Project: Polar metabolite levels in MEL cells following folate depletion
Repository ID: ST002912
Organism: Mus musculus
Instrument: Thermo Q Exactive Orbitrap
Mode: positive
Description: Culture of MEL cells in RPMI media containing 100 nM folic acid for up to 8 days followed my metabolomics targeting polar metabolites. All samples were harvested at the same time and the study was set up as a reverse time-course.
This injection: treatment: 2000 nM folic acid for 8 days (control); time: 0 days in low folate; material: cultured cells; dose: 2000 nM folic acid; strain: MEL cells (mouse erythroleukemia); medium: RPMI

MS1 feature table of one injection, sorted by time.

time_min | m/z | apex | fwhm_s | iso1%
3.48 | 233.149 | 1.3e5 | 44 | -
3.48 | 300.091 | 9.1e4 | 12 | -
3.48 | 167.081 | 8.2e4 | 35 | -
3.48 | 794.601 | 6.3e4 | 9 | -
3.50 | 112.087 | 4.3e5 | 7 | -
3.50 | 126.066 | 1.1e5 | 23 | -
3.50 | 246.133 | 7.8e4 | 28 | -
3.53 | 186.196 | 7.5e4 | 26 | -
3.55 | 100.039 | 4.4e5 | 15 | -
3.55 | 229.154 | 4.2e5 | 40 | -
3.55 | 358.201 | 1.5e5 | 161 | -
3.55 | 664.460 | 1.4e5 | 266 | -
3.55 | 210.079 | 1.4e5 | 26 | -
3.55 | 255.137 | 9.8e4 | 19 | -
3.55 | 317.113 | 8.7e4 | 19 | -
3.55 | 328.161 | 8.6e4 | 16 | -
3.55 | 850.783 | 7.1e4 | 9 | -
3.55 | 769.590 | 6.7e4 | 13 | -
3.55 | 155.118 | 6.6e4 | 20 | -
3.55 | 81.394 | 6.5e4 | 6 | -
3.57 | 233.157 | 3.4e5 | 23 | -
3.57 | 377.145 | 3.4e5 | 20 | 16
3.57 | 146.027 | 1.0e5 | 23 | -
3.57 | 148.025 | 6.6e4 | 9 | -
3.57 | 794.602 | 6.5e4 | 10 | -
3.60 | 137.046 | 6.1e5 | 18 | -
3.60 | 85.076 | 3.5e5 | 6 | -
3.60 | 283.103 | 3.0e5 | 19 | -
3.60 | 173.038 | 1.6e5 | 22 | -
3.60 | 144.927 | 9.2e4 | 102 | -
3.60 | 98.096 | 8.2e4 | 25 | -
3.60 | 140.053 | 7.0e4 | 12 | -
3.60 | 247.166 | 6.3e4 | 9 | -
3.60 | 767.540 | 6.2e4 | 13 | -
3.62 | 121.039 | 6.3e5 | 19 | -
3.62 | 145.097 | 2.7e5 | 20 | -
3.62 | 254.159 | 1.1e5 | 35 | -
3.62 | 248.237 | 9.7e4 | 40 | -
3.62 | 228.268 | 6.4e4 | 7 | -
3.62 | 260.185 | 6.2e4 | 9 | -
3.65 | 113.071 | 7.1e5 | 16 | -
3.65 | 128.070 | 8.4e4 | 20 | -
3.65 | 134.060 | 7.3e4 | 10 | -
3.67 | 155.081 | 1.7e5 | 19 | -
3.72 | 172.085 | 1.0e5 | 16 | -
3.72 | 151.116 | 9.5e4 | 20 | -
3.72 | 355.116 | 7.4e4 | 69 | -
3.72 | 702.539 | 7.2e4 | 15 | -
3.72 | 142.086 | 6.4e4 | 19 | -
3.72 | 272.078 | 8.8e4 | 19 | -
3.74 | 708.511 | 3.1e5 | 303 | -
3.74 | 124.039 | 1.9e5 | 26 | -
3.74 | 304.259 | 1.5e5 | 40 | -
3.74 | 130.059 | 1.2e5 | 23 | -
3.74 | 116.070 | 1.0e5 | 37 | -
3.74 | 137.071 | 8.1e4 | 10 | -
3.74 | 136.087 | 7.6e4 | 10 | -
3.74 | 274.201 | 7.1e4 | 9 | -
3.77 | 271.074 | 6.3e5 | 24 | -
3.77 | 312.129 | 1.3e5 | 15 | -
3.77 | 648.461 | 9.7e4 | 82 | -
3.77 | 241.093 | 7.6e4 | 15 | -
3.77 | 143.039 | 6.6e4 | 47 | -
3.77 | 130.086 | 6.6e4 | 9 | -
3.79 | 150.055 | 3.4e5 | 16 | -
3.82 | 209.102 | 1.6e5 | 37 | -
3.84 | 143.081 | 6.8e4 | 28 | -
3.87 | 319.197 | 2.1e5 | 42 | -
3.87 | 274.139 | 1.8e5 | 37 | -
3.87 | 269.160 | 1.0e5 | 28 | -
3.87 | 280.129 | 6.9e4 | 34 | -
3.89 | 164.092 | 1.3e5 | 16 | -
3.89 | 259.165 | 1.1e5 | 44 | -
3.89 | 146.081 | 6.7e4 | 21 | -
3.89 | 170.092 | 6.4e4 | 21 | -
3.89 | 200.128 | 6.2e4 | 40 | -
3.94 | 238.093 | 3.1e5 | 19 | -
3.94 | 262.201 | 9.1e4 | 16 | -
3.94 | 217.064 | 8.4e4 | 35 | -
3.94 | 732.588 | 6.4e4 | 6 | -
3.99 | 157.170 | 2.0e5 | 60 | -
3.99 | 245.113 | 1.3e5 | 18 | -
4.01 | 229.097 | 2.6e5 | 23 | -
4.01 | 128.953 | 2.3e5 | 155 | -
4.01 | 272.124 | 1.1e5 | 19 | -
4.01 | 119.085 | 1.1e5 | 37 | -
4.01 | 570.457 | 7.7e4 | 101 | -
4.01 | 227.102 | 7.1e4 | 28 | -
4.01 | 257.153 | 6.5e4 | 10 | -
4.01 | 357.212 | 6.5e4 | 31 | -
4.04 | 179.118 | 7.5e4 | 22 | -
4.09 | 172.042 | 7.8e4 | 42 | -
4.09 | 156.138 | 7.5e4 | 104 | -
4.09 | 550.628 | 6.3e4 | 32 | -
4.11 | 219.134 | 1.3e5 | 53 | -
4.11 | 180.102 | 8.3e4 | 66 | -
4.11 | 195.088 | 6.7e4 | 16 | -
4.14 | 248.160 | 4.1e5 | 39 | -
4.14 | 251.077 | 2.1e5 | 17 | -
4.14 | 163.133 | 7.7e4 | 102 | -
4.16 | 203.102 | 4.4e5 | 41 | -
4.16 | 296.135 | 9.5e4 | 16 | -
4.16 | 125.107 | 7.0e4 | 44 | -
4.16 | 193.159 | 6.3e4 | 12 | -
4.18 | 125.082 | 2.7e5 | 31 | -
4.18 | 242.222 | 1.3e5 | 85 | -
4.18 | 136.087 | 8.5e4 | 13 | -
4.18 | 74.060 | 7.3e4 | 54 | -
4.21 | 415.042 | 2.5e5 | 326 | -
4.21 | 112.050 | 1.9e5 | 20 | -
4.21 | 172.097 | 1.3e5 | 37 | -
4.21 | 258.108 | 3.5e5 | 19 | -
4.21 | 288.082 | 3.4e5 | 20 | 12
4.21 | 316.150 | 8.8e4 | 54 | -
4.21 | 300.155 | 8.2e4 | 4 | -
4.21 | 349.208 | 7.4e4 | 37 | -
4.23 | 163.098 | 7.4e4 | 6 | -
4.23 | 157.097 | 6.6e4 | 19 | -
4.26 | 260.160 | 1.1e5 | 37 | -
4.28 | 189.123 | 5.1e5 | 42 | -
4.28 | 227.102 | 6.2e4 | 13 | -
4.28 | 208.169 | 6.1e4 | 23 | -
4.31 | 180.065 | 3.2e5 | 28 | -
4.31 | 180.086 | 1.6e5 | 37 | -
4.31 | 188.092 | 8.8e4 | 48 | -
4.31 | 155.081 | 8.3e4 | 22 | -
4.31 | 184.097 | 7.5e4 | 10 | -
4.31 | 267.195 | 6.3e4 | 38 | -
4.33 | 148.043 | 7.2e4 | 31 | -
4.35 | 175.107 | 8.6e4 | 16 | -
4.38 | 130.050 | 1.3e5 | 22 | -
4.38 | 190.126 | 9.0e4 | 98 | -
4.40 | 85.076 | 2.7e5 | 6 | -
4.40 | 73.076 | 1.8e5 | 6 | -
4.40 | 154.097 | 1.7e5 | 4 | -
4.40 | 163.098 | 1.1e5 | 7 | -
4.40 | 149.082 | 9.3e4 | 15 | -
4.40 | 152.082 | 8.1e4 | 31 | -
4.40 | 141.066 | 7.2e4 | 15 | -
4.40 | 170.092 | 7.1e4 | 22 | -
4.43 | 136.062 | 7.9e5 | 98 | -
4.43 | 138.034 | 6.0e5 | 28 | -
4.43 | 191.048 | 4.8e5 | 35 | -
4.43 | 143.081 | 3.1e5 | 19 | -
4.43 | 297.058 | 2.1e5 | 223 | -
4.43 | 202.107 | 1.9e5 | 46 | -
4.43 | 178.053 | 8.9e4 | 51 | -
4.43 | 176.037 | 7.3e4 | 20 | -
4.43 | 100.112 | 7.1e4 | 96 | -
4.45 | 242.099 | 3.4e5 | 45 | -
4.45 | 298.114 | 3.4e5 | 38 | -
4.45 | 88.021 | 2.3e5 | 28 | -
4.45 | 152.057 | 2.1e5 | 32 | -
4.45 | 136.023 | 1.8e5 | 25 | -
4.45 | 369.149 | 1.4e5 | 43 | 22
4.45 | 265.175 | 1.2e5 | 28 | -
4.45 | 364.136 | 1.0e5 | 171 | -
4.45 | 416.050 | 9.1e4 | 193 | -
4.45 | 184.097 | 8.0e4 | 19 | -
4.45 | 129.103 | 6.6e4 | 19 | -
4.48 | 135.030 | 1.1e5 | 28 | -
4.50 | 246.098 | 1.9e5 | 38 | -
4.50 | 211.200 | 6.4e4 | 41 | -
4.52 | 211.169 | 8.2e4 | 82 | -
4.52 | 300.216 | 6.4e4 | 79 | -
4.53 | 326.145 | 7.6e4 | 20 | -
4.53 | 291.157 | 7.6e4 | 41 | -
4.55 | 129.104 | 3.7e5 | 7 | -
4.55 | 196.083 | 2.9e5 | 19 | -
4.55 | 146.117 | 1.7e5 | 35 | -
4.55 | 223.107 | 7.9e4 | 25 | -
4.57 | 290.153 | 4.4e5 | 35 | -
4.57 | 98.096 | 8.9e4 | 54 | -
4.57 | 361.208 | 8.3e4 | 53 | -
4.57 | 220.107 | 7.7e4 | 39 | -
4.57 | 131.118 | 6.7e4 | 60 | -
4.57 | 291.172 | 6.4e4 | 29 | -
4.60 | 240.071 | 2.2e5 | 32 | -
4.60 | 178.072 | 1.3e5 | 22 | -
4.60 | 268.102 | 6.6e4 | 12 | -
4.62 | 206.066 | 8.9e4 | 58 | -
4.62 | 705.525 | 7.6e4 | 13 | -
4.65 | 118.082 | 2.7e5 | 17 | -
4.65 | 185.165 | 1.1e5 | 149 | -
4.65 | 193.002 | 8.8e4 | 26 | -
4.65 | 141.066 | 6.3e4 | 6 | -
4.65 | 154.097 | 6.2e4 | 9 | -
4.65 | 472.112 | 6.2e4 | 25 | -
4.67 | 210.133 | 6.3e5 | 22 | 9
4.67 | 166.072 | 6.1e5 | 25 | -
4.67 | 267.008 | 2.7e5 | 29 | -
4.67 | 114.066 | 2.2e5 | 17 | -
4.67 | 361.173 | 2.2e5 | 16 | -
4.67 | 234.982 | 1.5e5 | 29 | -
4.67 | 162.998 | 1.5e5 | 29 | -
4.67 | 116.079 | 1.3e5 | 16 | -
4.67 | 236.164 | 9.9e4 | 32 | -
4.67 | 222.149 | 8.8e4 | 23 | -
4.67 | 137.046 | 8.7e4 | 13 | -
4.67 | 205.086 | 8.0e4 | 79 | -
4.67 | 170.117 | 7.5e4 | 6 | -
4.67 | 90.055 | 7.4e4 | 42 | -
4.67 | 780.551 | 7.2e4 | 17 | -
4.67 | 184.133 | 7.1e4 | 69 | -
4.67 | 454.419 | 6.4e4 | 16 | -
4.67 | 473.102 | 6.3e4 | 9 | -
4.69 | 242.158 | 2.2e5 | 29 | -
4.69 | 139.067 | 1.8e5 | 19 | -
4.69 | 245.026 | 1.4e5 | 28 | -
4.69 | 328.172 | 1.4e5 | 19 | -
4.69 | 336.195 | 1.2e5 | 13 | -
4.69 | 144.065 | 6.2e4 | 6 | -
4.72 | 179.128 | 6.9e4 | 13 | -
4.75 | 289.055 | 2.9e5 | 26 | -
4.77 | 73.076 | 6.7e5 | 6 | -
4.77 | 112.087 | 3.6e5 | 7 | -
4.77 | 334.113 | 3.2e5 | 26 | -
4.77 | 101.071 | 1.9e5 | 6 | -
4.77 | 193.083 | 1.6e5 | 17 | -
4.77 | 136.087 | 1.1e5 | 9 | -
4.77 | 145.097 | 8.9e4 | 10 | -
4.77 | 171.185 | 7.7e4 | 10 | -
4.77 | 98.096 | 7.2e4 | 9 | -
4.77 | 314.268 | 6.7e4 | 6 | -
4.77 | 282.982 | 6.3e4 | 23 | -
4.79 | 176.104 | 2.0e5 | 20 | -
4.79 | 184.133 | 7.9e4 | 10 | -
4.79 | 233.915 | 7.7e4 | 6 | -
4.79 | 163.098 | 7.3e4 | 6 | -
4.79 | 246.133 | 7.3e4 | 6 | -
4.79 | 292.284 | 6.7e4 | 4 | -
4.79 | 357.249 | 2.9e5 | 20 | -
4.81 | 229.154 | 2.3e5 | 22 | -
4.81 | 247.091 | 1.0e5 | 35 | -
4.81 | 570.456 | 8.2e4 | 13 | -
4.84 | 173.110 | 9.5e4 | 19 | -
4.84 | 814.686 | 9.1e4 | 7 | -
4.84 | 257.151 | 6.7e4 | 13 | -
4.84 | 131.049 | 6.1e4 | 10 | -
4.84 | 252.109 | 6.1e4 | 6 | -
4.86 | 227.139 | 4.2e5 | 91 | -
4.86 | 140.079 | 3.1e5 | 17 | -
4.86 | 149.060 | 1.6e5 | 19 | -
4.86 | 103.054 | 1.5e5 | 14 | -
4.86 | 186.149 | 1.4e5 | 175 | -
4.86 | 198.112 | 1.1e5 | 149 | -
4.86 | 420.201 | 1.1e5 | 14 | -
4.86 | 756.551 | 7.4e4 | 26 | -
4.86 | 100.112 | 7.3e4 | 6 | -
4.86 | 131.118 | 7.2e4 | 9 | -
4.86 | 201.087 | 6.4e4 | 10 | -
4.86 | 195.088 | 6.4e4 | 7 | -
4.89 | 128.101 | 7.8e5 | 17 | -
4.89 | 172.115 | 4.6e5 | 415 | -
4.89 | 111.081 | 4.0e5 | 17 | -
4.89 | 171.103 | 2.5e5 | 19 | -
4.89 | 229.199 | 2.1e5 | 261 | -
4.89 | 391.218 | 1.6e5 | 17 | -
4.89 | 576.410 | 1.2e5 | 247 | -
4.89 | 308.043 | 1.1e5 | 102 | -
4.89 | 227.084 | 1.0e5 | 33 | -
4.89 | 91.743 | 9.6e4 | 9 | -
4.89 | 267.077 | 9.5e4 | 12 | -
4.89 | 770.603 | 8.8e4 | 14 | -
4.89 | 707.540 | 8.4e4 | 28 | -
4.89 | 255.086 | 8.3e4 | 20 | -
4.89 | 291.640 | 7.5e4 | 4 | -
4.89 | 400.243 | 7.3e4 | 52 | -
4.89 | 274.201 | 6.9e4 | 4 | -
4.89 | 271.226 | 6.3e4 | 4 | -
4.89 | 208.169 | 6.3e4 | 6 | -
4.89 | 373.241 | 6.3e4 | 12 | -
4.91 | 230.139 | 1.6e5 | 243 | -
4.91 | 174.107 | 1.3e5 | 19 | -
4.91 | 210.050 | 1.1e5 | 13 | -
4.91 | 114.073 | 1.0e5 | 19 | -
4.91 | 198.095 | 8.4e4 | 13 | -
4.91 | 789.615 | 8.0e4 | 6 | -
4.91 | 311.185 | 7.4e4 | 56 | -
4.91 | 116.070 | 7.0e4 | 38 | -
4.91 | 768.587 | 6.3e4 | 6 | -
4.93 | 276.195 | 5.4e5 | 307 | 21
4.93 | 176.121 | 2.7e5 | 6 | -
4.93 | 158.090 | 2.7e5 | 17 | -
4.93 | 220.077 | 2.2e5 | 17 | -
4.93 | 169.084 | 2.1e5 | 17 | -
4.93 | 414.245 | 8.3e4 | 9 | -
4.93 | 254.175 | 8.1e4 | 51 | -
4.93 | 176.100 | 6.6e4 | 7 | -
4.93 | 186.196 | 6.5e4 | 10 | -
4.94 | 354.124 | 7.1e4 | 6 | -
4.96 | 112.087 | 2.8e5 | 7 | -
4.96 | 140.082 | 2.6e5 | 6 | -
4.96 | 125.071 | 2.4e5 | 238 | -
4.96 | 269.135 | 2.4e5 | 19 | -
4.96 | 178.118 | 2.1e5 | 17 | -
4.96 | 137.082 | 2.0e5 | 6 | -
4.96 | 179.092 | 2.0e5 | 6 | -
4.96 | 154.097 | 1.8e5 | 6 | -
4.96 | 251.981 | 1.7e5 | 23 | -
4.96 | 166.097 | 1.7e5 | 45 | -
4.96 | 346.160 | 1.6e5 | 32 | -
4.96 | 73.076 | 1.3e5 | 12 | -
4.96 | 286.140 | 1.2e5 | 4 | -
4.96 | 163.098 | 1.2e5 | 9 | -
4.96 | 228.123 | 1.1e5 | 92 | -
4.96 | 127.087 | 1.1e5 | 42 | -
4.96 | 83.060 | 9.4e4 | 6 | -
4.96 | 614.483 | 9.2e4 | 7 | -
4.96 | 252.109 | 9.2e4 | 7 | -
4.96 | 246.133 | 8.6e4 | 12 | -
4.96 | 205.086 | 8.1e4 | 46 | -
4.96 | 272.124 | 7.8e4 | 6 | -
4.96 | 242.175 | 7.6e4 | 10 | -
4.96 | 358.222 | 7.3e4 | 17 | -
4.96 | 232.154 | 6.4e4 | 10 | -
4.98 | 203.048 | 6.4e4 | 20 | -
5.01 | 170.117 | 7.4e4 | 38 | -
5.03 | 254.124 | 8.4e5 | 19 | -
5.04 | 270.119 | 4.5e5 | 20 | -
5.04 | 425.931 | 1.2e5 | 4 | -
5.05 | 253.117 | 6.3e5 | 24 | -
5.05 | 85.076 | 1.9e5 | 26 | -
5.05 | 335.192 | 1.4e5 | 29 | -
5.05 | 257.151 | 6.1e4 | 7 | -
5.08 | 189.073 | 7.9e4 | 16 | -
5.08 | 144.927 | 7.7e4 | 33 | -
5.08 | 206.066 | 6.8e4 | 23 | -
5.08 | 212.091 | 6.7e4 | 6 | -
5.08 | 247.092 | 6.1e4 | 6 | -
5.10 | 255.128 | 9.5e4 | 16 | -
5.10 | 142.123 | 7.8e4 | 23 | -
5.13 | 155.056 | 1.2e5 | 26 | -
5.13 | 131.162 | 6.9e4 | 17 | -
5.13 | 125.107 | 6.9e4 | 25 | -
5.15 | 139.098 | 5.5e5 | 25 | -
5.15 | 212.149 | 1.1e5 | 20 | -
5.20 | 202.034 | 7.6e4 | 41 | -
5.20 | 234.144 | 6.2e4 | 26 | -
5.23 | 168.138 | 1.6e5 | 306 | -
5.23 | 183.168 | 1.2e5 | 212 | -
5.25 | 187.120 | 2.1e5 | 17 | -
5.25 | 120.102 | 1.2e5 | 15 | -
5.25 | 127.123 | 1.1e5 | 20 | -
5.25 | 163.133 | 7.9e4 | 38 | -
5.25 | 262.165 | 7.9e4 | 22 | -
5.25 | 136.021 | 7.2e4 | 29 | -
5.25 | 70.065 | 6.7e4 | 42 | -
5.27 | 384.402 | 2.1e5 | 38 | -
5.27 | 113.054 | 7.1e4 | 12 | -
5.32 | 228.098 | 6.5e5 | 23 | 13
5.32 | 73.076 | 3.9e5 | 4 | -
5.32 | 143.154 | 3.1e5 | 256 | -
5.32 | 112.087 | 2.7e5 | 6 | -
5.32 | 140.082 | 2.6e5 | 6 | -
5.32 | 182.103 | 1.7e5 | 19 | -
5.32 | 122.071 | 1.5e5 | 7 | -
5.32 | 455.188 | 1.3e5 | 13 | -
5.32 | 154.097 | 1.2e5 | 4 | -
5.32 | 425.931 | 7.3e4 | 7 | -
5.32 | 191.048 | 6.3e4 | 7 | -
5.32 | 138.102 | 6.1e4 | 6 | -
5.35 | 144.138 | 1.4e5 | 233 | -
5.35 | 131.118 | 8.0e4 | 61 | -
5.35 | 159.168 | 7.0e4 | 6 | -
5.39 | 173.092 | 3.1e5 | 16 | -
5.39 | 112.095 | 9.7e4 | 238 | -
5.39 | 420.124 | 8.8e4 | 20 | -
5.39 | 164.044 | 7.4e4 | 10 | -
5.42 | 183.149 | 1.2e5 | 145 | -
5.42 | 132.096 | 9.4e4 | 10 | -
5.42 | 211.169 | 8.5e4 | 29 | -
5.42 | 268.140 | 8.1e4 | 13 | -
5.42 | 193.159 | 6.1e4 | 26 | -
5.44 | 156.077 | 1.2e5 | 17 | -
5.44 | 170.092 | 1.1e5 | 6 | -
5.44 | 163.098 | 1.1e5 | 14 | -
5.44 | 111.055 | 1.0e5 | 33 | -
5.44 | 273.157 | 9.3e4 | 12 | -
5.44 | 745.592 | 8.8e4 | 20 | -
5.44 | 371.326 | 7.2e4 | 88 | -
5.44 | 310.201 | 6.6e4 | 3 | -
5.44 | 783.570 | 6.6e4 | 11 | -
5.44 | 198.185 | 6.3e4 | 7 | -
5.44 | 258.108 | 6.2e4 | 11 | -
5.47 | 236.124 | 9.4e4 | 19 | -
5.47 | 246.145 | 6.7e4 | 22 | -
5.47 | 156.138 | 6.5e4 | 33 | -
5.49 | 144.102 | 1.6e5 | 22 | -
5.49 | 83.060 | 1.1e5 | 55 | -
5.49 | 308.117 | 1.1e5 | 9 | -
5.49 | 133.099 | 1.0e5 | 16 | -
5.49 | 168.113 | 7.6e4 | 7 | -
5.49 | 91.743 | 7.4e4 | 7 | -
5.49 | 191.111 | 6.9e4 | 6 | -
5.49 | 259.118 | 6.5e4 | 7 | -
5.51 | 370.233 | 2.5e5 | 16 | -
5.51 | 332.145 | 1.1e5 | 13 | -
5.51 | 330.059 | 1.0e5 | 56 | -
5.51 | 261.121 | 8.7e4 | 24 | -
